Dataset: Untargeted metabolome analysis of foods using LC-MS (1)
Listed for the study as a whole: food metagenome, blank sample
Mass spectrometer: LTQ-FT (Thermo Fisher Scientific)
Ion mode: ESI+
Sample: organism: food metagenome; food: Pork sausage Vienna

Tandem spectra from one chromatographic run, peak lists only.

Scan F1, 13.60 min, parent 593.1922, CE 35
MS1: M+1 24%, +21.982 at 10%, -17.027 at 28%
m/z          intensité
-------------------------
269.0121     52
298.7915     141
324.9711     87
367.1706     69
376.4107     47
386.4094     48
426.9136     36
431.0289     1000
439.2988     54
445.9959     37
447.1946     127
451.3295     54
457.7243     34
460.8570     104
464.0670     47
468.3926     33
478.4106     242
495.1379     56
526.7346     35
532.3585     46
551.5667     148
556.3178     62
561.2468     48
566.8727     77
574.3379     188
575.2508     137
577.6132     152
585.4018     150

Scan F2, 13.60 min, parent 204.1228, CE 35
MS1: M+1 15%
m/z          intensité
-------------------------
59.8890      48
84.9259      454
144.8713     1000
172.1439     13
186.0194     20

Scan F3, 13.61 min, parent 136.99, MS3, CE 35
m/z          intensité
-------------------------
109.9176     1000

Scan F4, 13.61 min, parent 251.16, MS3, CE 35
m/z          intensité
-------------------------
109.9728     123
135.9224     127
166.1683     104
178.3706     187
193.9718     47
206.2412     192
222.2072     466
223.2491     1000
234.1531     358

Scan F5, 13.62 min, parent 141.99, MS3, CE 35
m/z          intensité
-------------------------
69.8365      823
96.0256      63
113.3333     67
114.0257     1000

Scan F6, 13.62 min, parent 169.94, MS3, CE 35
m/z          intensité
-------------------------
95.9193      78
114.0960     43
123.9169     39
141.9063     1000

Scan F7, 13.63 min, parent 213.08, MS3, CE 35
m/z          intensité
-------------------------
69.8871      214
116.0187     1000
194.9561     13

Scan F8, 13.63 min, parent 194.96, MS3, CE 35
m/z          intensité
-------------------------
98.0176      25
125.8946     1000
138.9848     16
151.0282     53
167.0550     94

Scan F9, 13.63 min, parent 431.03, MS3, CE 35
m/z          intensité
-------------------------
136.9463     1000

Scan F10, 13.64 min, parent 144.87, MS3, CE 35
m/z          intensité
-------------------------
84.9108      1000

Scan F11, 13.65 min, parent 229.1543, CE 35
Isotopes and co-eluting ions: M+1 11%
m/z          intensité
-------------------------
69.9828      66
113.9706     31
123.9796     97
126.0188     20
141.9305     1000
169.9004     164

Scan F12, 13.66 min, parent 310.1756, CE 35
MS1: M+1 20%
m/z          intensité
-------------------------
97.9374      18
115.8708     48
125.9108     148
167.0796     24
180.9354     19
194.9974     500
213.1089     1000
292.0826     28

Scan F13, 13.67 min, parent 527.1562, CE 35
m/z          intensité
-------------------------
185.0984     13
202.9639     17
305.1822     80
347.1754     510
348.3103     14
365.1705     1000
366.2988     65
397.9722     28
407.2208     13
411.8509     11
467.2853     287
468.3070     36
508.6189     21
509.2238     152
510.1551     39

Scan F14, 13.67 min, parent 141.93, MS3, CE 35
m/z          intensité
-------------------------
69.9872      657
113.1528     77
113.9344     1000

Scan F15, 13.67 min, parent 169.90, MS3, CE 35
m/z          intensité
-------------------------
92.4582      67
113.7996     221
123.9424     494
141.8615     1000
151.8464     78

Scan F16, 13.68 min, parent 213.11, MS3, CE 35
m/z          intensité
-------------------------
69.9824      215
115.9371     1000

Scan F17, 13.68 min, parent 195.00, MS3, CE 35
m/z          intensité
-------------------------
98.1241      22
125.8945     1000
150.9978     10
167.0829     70

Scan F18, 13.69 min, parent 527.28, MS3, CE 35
m/z          intensité
-------------------------
184.9960     26
203.0458     73
305.2256     97
347.1694     866
348.3991     32
365.2369     1000
366.0174     82
407.3521     46
437.3314     12
467.3190     696
468.3188     50
496.9489     10
509.2868     193
510.4648     24

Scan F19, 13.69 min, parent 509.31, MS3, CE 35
m/z          intensité
-------------------------
347.2114     1000
348.2318     156

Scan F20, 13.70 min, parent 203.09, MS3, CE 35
m/z          intensité
-------------------------
142.7760     1000

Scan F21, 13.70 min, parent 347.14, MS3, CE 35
m/z          intensité
-------------------------
185.1039     261
203.1774     216
268.2862     267
299.3229     151
317.1249     1000
329.1467     161

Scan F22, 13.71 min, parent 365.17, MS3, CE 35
m/z          intensité
-------------------------
202.9855     958
225.1180     21
244.9825     13
275.0404     22
305.1967     1000
317.4153     21
335.0792     62
347.2126     344
348.1440     10

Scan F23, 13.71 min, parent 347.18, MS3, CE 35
m/z          intensité
-------------------------
166.6419     47
184.9757     1000
317.2619     254

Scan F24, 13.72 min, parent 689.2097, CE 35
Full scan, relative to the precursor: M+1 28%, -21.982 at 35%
m/z          intensité
-------------------------
347.2139     217
348.2099     14
365.2125     358
366.0520     12
407.3643     26
467.2410     134
509.2855     724
510.3345     41
527.2829     1000
528.3471     91
557.5073     12
569.2396     24
599.3912     13
629.3568     542
630.3799     47
671.2841     112
672.2471     44

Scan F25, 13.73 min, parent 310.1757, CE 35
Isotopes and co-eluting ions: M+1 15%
m/z          intensité
-------------------------
116.0105     58
125.9285     135
167.0634     19
180.9556     15
195.0340     504
213.0937     1000
292.2104     36

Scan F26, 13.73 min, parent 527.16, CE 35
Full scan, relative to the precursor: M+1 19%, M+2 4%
m/z          intensité
-------------------------
202.8592     11
305.2823     30
335.2828     10
347.0754     475
348.1872     14
365.1693     1000
366.2015     56
407.2384     12
467.2924     287
468.3632     35
509.1182     196
518.4316     20

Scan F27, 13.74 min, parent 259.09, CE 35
m/z          intensité
-------------------------
129.9066     1000
185.0376     11
241.1446     47

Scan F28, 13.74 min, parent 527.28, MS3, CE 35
m/z          intensité
-------------------------
184.8374     149
266.3752     104
305.0822     65
318.9532     165
335.1069     57
347.1675     850
365.2261     1000
366.2069     117
467.3215     768
489.8047     41
509.2297     268

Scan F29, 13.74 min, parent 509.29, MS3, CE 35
m/z          intensité
-------------------------
184.9906     11
329.0731     56
347.2205     1000
348.3392     51
365.1512     20
419.0675     13
431.1451     38
457.6901     15

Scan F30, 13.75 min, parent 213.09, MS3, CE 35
m/z          intensité
-------------------------
69.9409      289
115.9673     1000

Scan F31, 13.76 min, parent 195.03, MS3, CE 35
m/z          intensité
-------------------------
97.9372      68
125.9094     1000
151.1810     33
167.2669     46

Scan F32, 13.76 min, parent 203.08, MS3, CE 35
m/z          intensité
-------------------------
142.7908     1000

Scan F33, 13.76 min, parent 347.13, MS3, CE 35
m/z          intensité
-------------------------
185.1010     246
203.0447     1000
302.1439     35
317.0997     173
319.2222     138
329.1855     318
338.0164     58

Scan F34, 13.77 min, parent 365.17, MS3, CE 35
m/z          intensité
-------------------------
203.0795     895
244.8370     47
275.4933     59
305.0754     1000
347.1666     426

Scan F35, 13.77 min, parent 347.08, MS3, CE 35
m/z          intensité
-------------------------
185.0928     1000
234.9576     160

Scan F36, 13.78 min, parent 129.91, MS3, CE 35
m/z          intensité
-------------------------
83.8841      1000
101.7739     33

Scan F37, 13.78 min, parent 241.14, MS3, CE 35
m/z          intensité
-------------------------
140.2052     1000
195.1827     421

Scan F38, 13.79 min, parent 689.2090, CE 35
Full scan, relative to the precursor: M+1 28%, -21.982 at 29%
m/z          intensité
-------------------------
347.2117     221
365.1580     325
366.1544     25
467.1717     85
509.1971     623
510.1995     42
527.2440     1000
528.3423     78
536.1912     11
569.3882     33
629.3366     612
630.4009     53
671.2967     96
672.2946     58

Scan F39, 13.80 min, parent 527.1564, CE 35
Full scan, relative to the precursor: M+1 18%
m/z          intensité
-------------------------
202.9940     15
305.1243     26
347.1934     453
348.3130     23
365.1649     1000
366.3148     71
407.4446     17
467.3289     265
468.3746     24
483.4598     10
487.9797     11
509.3051     124

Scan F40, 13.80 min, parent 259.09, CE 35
m/z          intensité
-------------------------
129.9598     1000
198.9614     17
241.1004     24
250.1291     12

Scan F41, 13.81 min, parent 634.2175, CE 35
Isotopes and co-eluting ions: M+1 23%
m/z          intensité
-------------------------
194.9999     69
288.6874     112
291.2125     295
292.1583     501
324.9600     529
365.1949     99
366.1614     249
381.6949     94
420.9860     214
429.4326     80
453.9506     277
461.3685     77
486.7515     1000
491.0534     124
500.2916     84
501.7944     201
504.5037     83
516.3223     97
533.2194     84
562.5555     174
572.0876     134
586.2773     352
589.5632     164
597.8579     199
615.3167     91
615.9875     285
616.9822     183
618.1828     84

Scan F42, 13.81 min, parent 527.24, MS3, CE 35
m/z          intensité
-------------------------
201.1727     19
304.8978     72
338.1552     37
347.1378     751
348.3184     77
365.2136     1000
366.3445     44
436.9561     46
467.3026     646
468.2513     51
497.7604     34
509.2117     184

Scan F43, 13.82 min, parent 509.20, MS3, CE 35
m/z          intensité
-------------------------
185.0617     40
329.2245     12
332.1384     15
347.1887     1000
348.1505     26
365.2791     24
389.0275     12

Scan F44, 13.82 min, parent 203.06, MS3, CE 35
m/z          intensité
-------------------------
112.8836     1000
143.1999     858

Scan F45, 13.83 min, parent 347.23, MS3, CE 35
m/z          intensité
-------------------------
127.3095     54
185.0274     835
203.0494     1000
247.0005     116
298.6864     112
317.3614     603
323.3773     110

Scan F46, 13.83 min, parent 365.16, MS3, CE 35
m/z          intensité
-------------------------
138.9855     28
185.1999     53
203.0175     846
245.0154     34
275.2522     59
305.1602     1000
334.9995     122
347.1955     635

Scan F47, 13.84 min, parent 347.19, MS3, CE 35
m/z          intensité
-------------------------
182.8329     103
184.9391     1000
207.7640     379
278.5271     39
328.9203     432

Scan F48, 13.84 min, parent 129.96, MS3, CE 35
m/z          intensité
-------------------------
83.8753      1000
101.9077     44

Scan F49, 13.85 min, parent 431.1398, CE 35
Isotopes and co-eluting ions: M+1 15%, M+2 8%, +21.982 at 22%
m/z          intensité
-------------------------
136.9559     1000
209.0697     20
232.8700     21
247.2453     18
253.0788     11
269.1093     15
274.2136     12
280.1351     28
283.0940     13
294.1799     28
299.8862     18
302.2243     33
311.1111     18
313.0685     12
333.1003     13
334.2620     26
346.9169     23
356.1039     82
371.3313     11
393.1312     16
395.1212     19
398.4662     22
412.3102     31
413.2880     90
422.2504     25

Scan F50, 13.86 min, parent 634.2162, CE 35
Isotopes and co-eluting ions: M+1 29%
m/z          intensité
-------------------------
226.0246     106
270.8617     93
288.8640     147
291.1726     153
292.0720     476
325.0441     829
365.1988     474
366.1597     326
368.3647     103
384.9989     200
408.4487     154
467.1853     349
472.1805     81
474.0487     164
486.7888     1000
503.7178     126
504.4373     144
535.7410     191
544.0102     321
549.0178     96
551.7182     147
558.2661     71
571.5592     108
573.5815     72
593.5850     79
615.9756     808
617.4855     136
624.5751     212

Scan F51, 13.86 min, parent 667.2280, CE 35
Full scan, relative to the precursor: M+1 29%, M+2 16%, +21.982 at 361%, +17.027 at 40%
m/z          intensité
-------------------------
237.0663     12
325.0853     91
336.2161     19
359.2938     16
364.9819     18
399.1543     16
418.1161     64
450.5125     11
477.3647     13
478.0028     29
482.5439     39
486.8140     53
497.7155     22
514.0007     25
516.4192     18
530.9018     33
535.2158     48
538.0082     106
552.5059     26
568.7702     33
607.0428     20
623.7308     20
626.0056     21
630.9517     29
634.9527     17
648.8015     54
650.1483     1000
